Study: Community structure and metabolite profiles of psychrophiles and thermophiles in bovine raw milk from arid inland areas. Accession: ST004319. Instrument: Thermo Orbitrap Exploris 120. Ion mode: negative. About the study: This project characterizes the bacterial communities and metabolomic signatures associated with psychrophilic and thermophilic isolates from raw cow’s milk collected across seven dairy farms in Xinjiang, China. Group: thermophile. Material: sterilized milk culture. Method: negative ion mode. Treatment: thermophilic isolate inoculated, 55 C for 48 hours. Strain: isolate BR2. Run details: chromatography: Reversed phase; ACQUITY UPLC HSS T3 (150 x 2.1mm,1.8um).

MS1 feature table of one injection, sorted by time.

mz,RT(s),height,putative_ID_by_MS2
299.099,49,4.3e5,C10H19O10-
487.001,49,2.9e5,
339.898,49,1.9e5,
683.228,49,6.8e5,
131.035,49,6.6e5,
116.929,49,6.6e5,
255.063,49,3.0e5,
361.092,49,2.0e5,
231.028,49,1.9e5,
404.105,49,6.0e6,
242.052,49,3.0e6,
113.025,49,2.1e6,
256.060,49,7.2e5,
357.105,49,3.1e5,
112.986,50,4.6e5,
547.171,50,3.6e5,
515.163,50,2.6e5,
374.095,50,2.1e5,
317.065,50,1.9e5,
173.046,50,2.3e6,C7H9O5-
455.103,50,7.7e5,
353.110,50,7.1e5,
617.157,50,3.2e5,
339.111,50,2.6e5,
779.210,50,2.6e5,
529.160,50,2.5e5,
367.106,51,1.4e7,
366.110,51,3.6e6,
337.096,51,4.4e5,
279.090,51,3.6e5,
100.934,51,2.7e5,
279.040,51,2.4e5,
196.997,53,1.3e7,
196.000,53,6.2e6,
297.120,53,1.3e6,
211.974,53,7.5e5,
195.004,53,7.2e5,
289.069,53,3.4e5,
331.074,53,2.6e5,
212.971,53,1.6e6,
243.063,53,1.2e6,
248.961,53,1.1e6,
316.949,53,9.1e5,
288.954,53,4.6e5,
356.941,53,3.2e5,
422.913,53,2.2e5,
354.926,53,2.0e5,
182.046,53,7.5e5,
180.974,53,5.9e5,
384.936,53,4.3e5,
490.901,53,2.4e5,
452.924,53,2.0e5,
112.986,53,6.9e6,
424.929,53,1.9e5,
134.048,54,7.0e5,
220.966,54,2.1e5,
100.934,54,3.8e5,
215.033,55,1.3e6,
367.106,56,1.9e5,
172.959,64,1.9e5,
272.884,64,5.2e5,
196.904,64,1.9e5,
195.906,66,5.5e5,
129.056,68,2.1e5,C6H9O3-
173.046,68,3.0e6,C7H9O5-
297.120,68,2.9e6,C11H21O9-
243.063,68,2.4e6,
279.040,68,1.6e6,
417.116,68,8.9e5,
134.048,68,8.6e5,
289.069,68,6.5e5,
306.059,68,4.5e5,
295.104,68,4.3e5,
227.068,68,2.5e5,
263.045,68,2.5e5,
312.074,68,2.4e5,
360.999,68,2.4e5,
273.074,68,2.3e5,
266.090,68,1.9e5,
111.020,68,1.9e5,
116.929,68,1.3e6,
225.114,68,2.1e5,
191.057,69,3.0e5,C7H11O6-
287.090,69,9.3e5,C11H15N2O7-
415.137,69,2.0e5,
277.061,70,6.7e5,
241.084,70,7.8e5,
225.018,71,1.9e5,
309.095,73,2.6e5,
129.056,73,2.5e5,C6H9O3-
292.105,73,7.0e6,
282.076,73,2.6e6,
116.929,73,1.6e6,
346.024,73,4.3e5,
420.152,73,2.6e5,
112.986,76,2.1e5,
129.056,79,2.9e5,C6H9O3-
196.904,82,2.3e5,
192.912,84,2.3e5,
194.906,85,4.2e6,
195.906,85,7.0e5,
272.884,85,4.5e5,
359.991,98,2.4e5,
116.929,107,1.2e6,
198.033,108,1.9e6,C9H9ClNO2-
116.929,124,1.4e6,
306.120,125,9.6e6,
296.092,125,2.7e6,
360.040,125,5.1e5,
158.979,126,8.1e5,
326.089,181,2.3e5,C14H16NO8-
174.957,193,6.5e5,CH3O8S-
356.100,216,1.9e6,HMBOA + O-Hex; C15H19NO9 [M-H]-
563.143,217,7.5e5,C26H27O14-
502.158,219,2.3e5,
433.209,223,3.3e5,
343.214,228,2.1e5,C18H31O6-
275.965,230,2.2e5,
813.213,232,3.2e5,
607.169,233,3.0e5,
431.100,235,2.2e5,
237.078,237,2.1e5,
194.047,238,3.1e5,
355.225,239,3.6e5,C18H31N2O5-
307.141,241,3.4e5,
432.116,241,1.0e6,
116.929,251,1.6e6,
327.219,253,3.3e6,
242.177,254,4.2e5,C13H24NO3-
409.025,256,1.9e5,
329.234,261,1.7e6,
325.203,265,3.8e5,C18H29O5-
164.036,266,3.3e6,C8H6NO3-
149.012,266,5.3e5,
333.051,268,4.6e5,
287.045,268,4.0e5,
116.929,271,1.7e6,
251.097,271,4.0e5,
116.929,273,1.8e6,
327.219,273,2.4e5,C18H31O5-
134.895,273,3.8e5,
138.020,273,2.3e5,
309.208,274,2.0e5,
100.934,277,2.0e5,
307.192,278,2.1e5,
100.934,279,2.1e5,
117.929,279,2.4e5,
293.177,283,5.5e6,C17H25O4-
116.929,283,2.6e6,
393.102,283,6.7e5,
236.106,283,4.0e5,
221.155,283,2.5e5,
329.153,283,1.9e5,
194.906,284,4.1e6,
255.073,284,1.6e6,
195.906,284,6.7e5,
308.993,284,5.1e5,
272.884,284,3.7e5,
192.912,284,2.2e5,
196.904,284,2.1e5,
100.934,284,2.8e5,
116.929,289,2.5e6,
134.895,290,5.6e5,
100.934,291,3.5e5,
283.069,293,2.7e5,
100.934,294,3.6e5,
412.967,295,6.8e5,
329.068,295,8.7e5,
368.978,295,3.2e5,
309.208,296,5.0e5,C18H29O4-
134.895,297,6.3e5,
299.057,297,2.0e5,
116.929,297,2.5e6,
413.125,297,2.0e5,
311.224,299,2.9e5,C18H31O4-
116.929,303,2.5e6,
350.898,303,2.4e5,
348.901,303,1.9e5,
282.208,304,2.4e5,
116.929,305,2.5e6,
285.117,305,2.3e5,
277.145,305,1.9e5,
239.130,309,6.1e5,C13H19O4-
116.929,311,2.7e6,
305.083,314,1.9e5,
311.224,314,3.3e5,C18H31O4-
313.239,316,2.0e5,
294.832,320,2.6e5,
265.149,321,5.7e6,
297.154,321,1.1e6,
216.854,321,4.8e5,
316.891,321,3.7e5,
338.198,321,3.2e5,
667.289,321,2.9e5,
365.074,321,2.0e5,
116.929,321,2.8e6,
221.122,321,5.5e5,
117.929,321,3.4e5,
206.156,321,2.7e5,
193.088,324,2.1e5,
293.213,325,4.0e5,C18H29O3-
311.224,325,3.4e5,
116.929,326,2.6e6,
117.929,327,3.1e5,
116.929,327,2.7e6,
272.972,327,3.8e5,
239.060,329,2.8e6,
240.059,329,3.9e5,
223.029,329,1.1e6,
241.057,329,3.0e5,
501.056,330,1.9e5,
116.929,330,2.6e6,
311.170,332,4.0e6,
134.895,333,1.4e6,
309.175,334,2.0e6,
447.085,335,3.6e5,
405.090,335,2.4e5,
395.062,336,5.3e5,
117.929,336,2.8e5,
116.929,338,2.5e6,
117.929,339,3.0e5,
422.081,339,2.9e5,
397.058,340,2.7e5,
353.201,341,1.7e6,
293.213,342,1.7e6,C18H29O3-
511.098,342,5.2e5,
579.035,342,2.2e5,
528.088,342,2.0e5,
169.835,342,3.2e5,
325.185,343,5.8e6,
727.325,343,3.0e5,
425.110,343,2.4e5,
144.924,344,5.7e5,
117.929,344,3.1e5,
101.934,344,2.0e5,
171.832,344,1.9e5,
293.180,344,3.0e6,C14H29O4S-
695.320,344,3.2e5,
295.229,345,4.7e5,
397.228,346,9.6e5,
421.228,347,3.6e5,C20H37O7S-
575.111,348,4.7e5,
437.242,348,4.1e5,
116.929,348,2.7e6,
420.252,348,2.4e6,
374.246,348,9.4e5,
492.182,348,5.9e5,
410.223,348,3.4e5,
100.934,348,1.8e6,
441.254,348,5.4e5,
117.929,348,3.3e5,
101.934,348,2.4e5,
455.029,350,2.3e5,
485.284,351,7.4e6,
887.423,351,8.0e5,
585.210,351,2.6e5,
965.401,351,2.1e5,
947.390,351,1.9e5,
459.204,351,1.7e6,
575.054,351,3.3e5,
515.086,352,9.5e5,
453.200,352,2.8e5,
639.123,353,3.7e5,
542.106,353,3.1e5,
519.067,353,3.9e5,
117.929,353,2.7e5,
723.417,354,2.5e6,
167.837,354,2.8e5,
741.341,354,2.1e5,
194.083,354,2.1e5,
339.201,355,5.7e6,
371.067,356,4.1e5,
439.106,357,1.7e6,
438.110,357,1.0e6,
332.245,357,3.1e5,
441.103,357,2.3e5,
553.145,357,2.1e5,
703.136,357,3.2e5,
291.197,358,4.6e5,
337.206,358,1.3e6,
271.229,359,7.0e5,C16H31O3-
575.186,360,2.1e5,
524.095,360,5.2e5,
464.128,361,2.4e6,
639.123,361,3.2e5,
500.074,361,2.8e5,
767.150,361,2.6e5,
440.107,361,5.1e5,
371.067,361,2.8e5,
525.095,361,1.9e5,
293.162,363,2.5e5,
339.167,363,5.4e5,
517.127,364,1.8e6,
473.284,364,4.0e6,
875.423,364,6.5e5,
703.136,364,3.9e5,
751.448,364,4.1e5,
831.161,364,2.2e5,
617.158,365,4.1e5,
498.077,365,5.2e5,
134.895,365,3.1e6,
381.233,365,8.8e5,
295.229,366,5.4e6,C18H31O3-
437.109,366,3.5e6,
499.073,366,7.9e5,
512.075,366,2.3e5,
497.076,366,1.5e6,
466.125,366,3.9e5,
332.282,366,3.0e5,
551.310,367,3.7e5,
321.211,367,2.7e5,
767.150,368,3.4e5,
581.140,368,5.0e6,
495.157,368,3.2e5,
681.170,369,5.7e5,
425.259,370,5.1e5,
269.213,370,3.5e5,
533.122,370,1.9e6,
831.161,370,4.1e5,
313.079,371,9.3e6,
297.048,371,1.2e6,
135.895,371,4.2e5,
359.085,371,2.6e5,
298.048,371,2.4e5,
751.448,371,6.3e5,
745.183,372,5.0e5,
645.153,372,7.4e6,
717.083,372,3.1e5,
635.124,372,2.4e5,
469.285,373,2.7e5,
895.173,373,4.1e5,
295.141,374,3.3e6,
100.934,374,1.6e6,
249.135,374,1.6e6,
597.135,374,4.2e6,
134.895,374,3.6e6,
614.121,374,2.2e5,
809.195,375,5.2e5,
160.936,375,2.9e5,
709.165,375,7.6e6,
483.207,375,4.4e5,C24H35O8S-
781.096,375,4.3e5,
809.091,375,3.2e5,
402.133,375,2.9e5,
699.136,375,2.8e5,
959.186,376,3.7e5,
293.213,376,1.1e6,C18H29O3-
447.138,377,3.0e6,
144.924,377,7.0e5,
678.138,377,3.4e5,
733.078,377,2.0e5,
661.148,377,4.8e6,
873.208,377,4.5e5,
666.062,378,4.9e5,
763.148,378,2.9e5,
773.178,378,6.6e6,
873.103,378,6.4e5,
845.108,378,3.9e5,
101.934,378,2.3e5,
401.132,378,9.5e5,
699.383,379,2.4e5,
100.934,379,1.4e6,
135.895,379,4.0e5,
725.160,380,3.4e6,
937.219,380,3.0e5,
742.150,380,2.9e5,
830.956,380,2.5e5,
293.213,380,1.2e6,
937.116,380,7.7e5,
909.121,380,3.9e5,
839.197,380,3.0e5,
827.162,380,2.6e5,
535.134,382,4.6e5,
789.173,382,2.1e6,
806.163,382,2.2e5,
973.133,383,3.2e5,
327.113,383,5.6e5,
100.934,384,1.5e6,
953.111,384,2.0e5,
853.185,384,1.8e6,
581.015,385,3.6e5,
599.147,385,6.7e5,
223.029,385,4.2e5,
535.010,385,2.1e5,
937.220,386,3.7e5,
917.198,386,1.4e6,
507.105,386,6.7e5,
221.155,387,7.1e5,
100.934,387,1.2e6,
645.029,387,7.9e5,
663.160,387,5.5e5,
297.244,387,3.7e5,
981.210,388,7.7e5,
419.052,388,1.9e5,
837.190,388,5.7e6,
100.135,389,2.7e5,
789.173,390,1.4e6,
709.041,390,4.8e5,
727.172,390,4.8e5,
130.088,390,1.9e5,
